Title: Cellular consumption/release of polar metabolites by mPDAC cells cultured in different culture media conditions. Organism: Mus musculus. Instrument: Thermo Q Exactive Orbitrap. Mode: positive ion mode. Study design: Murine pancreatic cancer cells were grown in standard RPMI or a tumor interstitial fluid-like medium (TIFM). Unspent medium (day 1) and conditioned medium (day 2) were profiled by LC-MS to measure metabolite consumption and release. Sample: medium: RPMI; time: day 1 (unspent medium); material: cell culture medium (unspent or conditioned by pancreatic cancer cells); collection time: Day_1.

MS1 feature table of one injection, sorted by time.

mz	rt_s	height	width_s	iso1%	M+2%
180.102	140	1.7e5	13	-	-
485.272	140	1.6e5	23	-	-
314.218	140	1.3e5	8	-	-
360.061	141	4.1e5	12	-	-
428.250	141	2.2e5	12	-	-
146.118	141	1.7e5	12	-	-
193.144	141	1.6e5	11	-	-
553.895	141	1.2e5	7	-	-
408.312	141	9.8e4	11	-	-
357.279	142	3.5e5	13	32	-
353.048	142	1.8e5	9	-	-
210.170	142	1.8e5	8	-	-
159.495	142	8.1e4	8	-	-
226.181	143	6.1e5	13	19	-
740.605	143	1.9e5	13	47	-
773.589	143	1.5e5	11	-	-
467.349	143	1.3e5	9	-	-
266.173	143	1.3e5	6	-	-
415.283	143	1.1e5	14	-	-
158.097	143	1.0e5	6	-	-
745.560	144	2.1e5	11	57	-
496.363	144	2.0e5	15	-	-
776.622	144	1.8e5	11	-	-
327.202	144	1.6e5	11	-	-
253.155	144	1.4e5	38	-	-
239.237	144	1.2e5	8	-	-
450.323	144	9.2e4	8	-	-
326.379	144	6.7e4	19	-	-
219.143	146	1.9e5	10	-	-
199.170	146	1.0e5	18	-	-
333.145	147	2.7e5	12	-	-
384.224	147	2.5e5	11	-	-
192.149	147	1.8e5	10	-	-
176.071	147	1.6e5	14	-	-
401.383	147	1.5e5	31	-	-
768.633	147	1.2e5	8	-	-
253.165	147	1.1e5	7	-	-
215.128	147	1.1e5	5	-	-
383.218	147	1.0e5	13	-	-
401.248	147	7.6e4	11	-	-
234.134	147	5.6e4	16	-	-
283.176	148	6.4e5	8	15	-
156.139	148	3.7e5	12	-	-
457.240	148	2.3e5	27	-	-
128.107	148	2.1e5	10	-	-
320.366	148	1.8e5	28	-	-
190.144	148	1.5e5	12	-	-
309.182	148	1.4e5	11	-	-
193.157	148	1.2e5	10	-	-
323.171	148	1.1e5	6	-	-
173.117	148	9.3e4	11	-	-
249.135	148	9.2e4	12	-	-
159.491	148	8.0e4	8	-	-
472.442	148	6.9e4	13	-	-
654.439	149	3.0e5	8	42	-
200.146	149	2.9e5	8	-	-
236.167	149	2.4e5	7	-	-
340.260	149	2.2e5	10	-	-
230.176	149	1.8e5	7	-	-
218.139	149	1.7e5	11	-	-
212.165	149	1.6e5	11	-	-
218.156	149	1.5e5	6	-	-
340.197	149	1.5e5	8	-	-
165.076	149	1.4e5	7	-	-
682.469	149	1.2e5	5	-	-
198.149	149	1.2e5	6	-	-
420.150	149	1.1e5	5	-	-
177.113	149	1.1e5	5	-	-
196.097	149	1.0e5	8	-	-
240.171	149	8.9e4	20	-	-
189.149	149	8.0e4	8	-	-
753.780	149	7.2e4	10	-	-
199.149	149	6.5e4	7	-	-
184.061	150	5.8e5	10	-	-
165.114	150	4.5e5	11	-	-
205.147	150	3.4e5	6	-	-
173.129	150	3.2e5	7	-	-
203.184	150	2.2e5	32	-	-
739.606	150	2.2e5	8	-	-
266.197	150	1.8e5	11	-	-
306.182	150	1.6e5	13	-	-
121.097	150	1.6e5	6	-	-
202.087	150	1.5e5	7	-	-
228.124	150	1.5e5	11	-	-
209.139	150	1.3e5	7	-	-
201.112	150	9.3e4	7	-	-
296.171	150	9.2e4	10	-	-
170.118	150	9.0e4	19	-	-
221.170	150	8.4e4	10	-	-
283.166	150	8.2e4	8	-	-
134.118	150	7.4e4	11	-	-
138.092	150	7.1e4	28	-	-
133.086	150	7.1e4	13	-	-
246.134	150	7.0e4	11	-	-
280.166	152	4.7e5	11	-	-
125.071	152	3.3e5	43	-	-
169.134	152	2.0e5	18	-	-
302.148	152	1.9e5	11	-	-
158.082	152	1.5e5	23	-	-
246.171	152	1.3e5	14	-	-
160.097	152	1.3e5	42	-	-
591.497	152	1.2e5	26	-	-
176.107	152	1.0e5	12	-	-
374.172	152	9.6e4	8	-	-
174.909	152	9.1e4	6	-	-
142.087	152	8.0e4	19	-	-
166.050	152	7.3e4	14	-	-
400.379	153	4.6e5	43	-	-
683.543	153	2.5e5	14	35	-
204.124	153	1.9e5	16	-	-
712.578	153	1.5e5	24	-	-
619.527	153	1.3e5	22	-	-
423.426	153	1.1e5	10	-	-
342.203	153	1.0e5	16	-	-
424.114	153	8.1e4	5	-	-
213.094	153	6.5e4	19	-	-
787.707	153	6.4e4	11	-	-
127.087	154	2.0e5	29	-	-
149.119	154	1.8e5	13	-	-
267.146	154	1.1e5	18	-	-
225.124	154	1.0e5	22	-	-
247.167	154	6.5e4	17	-	-
276.181	154	6.5e4	12	-	-
846.683	154	6.4e4	14	-	-
201.160	154	6.3e4	7	-	-
402.213	154	6.3e4	6	-	-
132.066	154	5.3e4	58	-	-
100.076	155	9.5e4	27	-	-
360.363	155	5.0e4	7	-	-
234.078	156	3.5e5	45	-	-
190.128	156	3.4e5	17	-	-
113.071	156	3.0e5	40	-	-
136.043	156	1.7e5	53	-	-
147.064	156	8.4e4	6	-	-
184.108	156	6.3e4	35	-	-
179.127	156	4.4e4	14	-	-
114.092	158	4.5e5	13	-	-
188.121	158	3.1e5	13	-	-
188.128	158	1.5e5	23	-	-
137.091	158	1.1e5	27	-	-
212.087	158	6.6e4	14	-	-
428.374	158	5.4e4	25	-	-
164.067	158	5.3e4	42	-	-
193.095	158	5.2e4	22	-	-
136.097	158	4.8e4	42	-	-
155.118	158	4.8e4	22	-	-
372.348	159	5.6e5	43	-	-
227.176	159	2.6e5	17	-	-
335.358	159	1.8e5	32	-	-
212.106	159	8.0e4	19	-	-
142.123	159	5.8e4	14	-	-
170.129	159	5.8e4	38	-	-
638.221	159	5.6e4	27	-	-
141.103	159	4.0e4	8	-	-
152.111	160	5.5e5	19	-	-
148.097	160	1.3e5	52	-	-
166.087	160	4.9e4	31	-	-
772.687	160	4.2e4	6	-	-
192.139	160	4.1e4	53	-	-
371.316	160	4.0e4	8	-	-
206.139	161	1.1e5	22	-	-
134.072	161	6.7e4	15	-	-
169.098	161	5.7e4	31	-	-
172.097	162	1.4e5	30	-	-
145.098	162	1.2e5	44	-	-
208.064	162	5.1e4	12	-	-
158.118	162	4.5e4	10	-	-
162.113	162	4.2e4	25	-	-
106.077	162	4.0e4	8	-	-
148.118	164	7.5e4	44	-	-
177.070	164	6.0e4	47	-	-
104.067	164	4.9e4	27	-	-
164.092	164	4.7e4	46	-	-
144.102	164	4.1e4	27	-	-
191.111	165	2.2e5	46	-	-
322.911	165	7.6e4	40	-	-
184.097	165	5.9e4	18	-	-
89.079	165	5.5e4	52	-	-
314.181	165	5.0e4	13	-	-
130.087	166	1.5e5	43	-	-
189.124	166	7.3e4	25	-	-
840.696	166	5.5e4	55	-	-
522.873	166	4.3e4	24	-	-
332.332	167	2.2e5	71	-	-
180.125	167	1.2e5	17	-	-
344.316	167	9.3e4	30	-	-
133.076	167	6.8e4	21	-	-
163.098	167	4.7e4	12	-	-
391.961	167	4.1e4	17	-	-
400.888	168	9.1e4	42	-	-
221.101	168	6.0e4	16	-	-
216.124	168	5.0e4	27	-	-
151.097	170	6.5e5	16	7	-
159.554	170	5.8e4	7	-	-
141.079	171	3.6e5	18	-	-
212.106	171	5.9e4	22	-	-
149.060	171	4.3e4	50	-	-
214.253	172	8.5e4	28	-	-
147.081	172	6.8e4	35	-	-
175.087	172	5.5e4	17	-	-
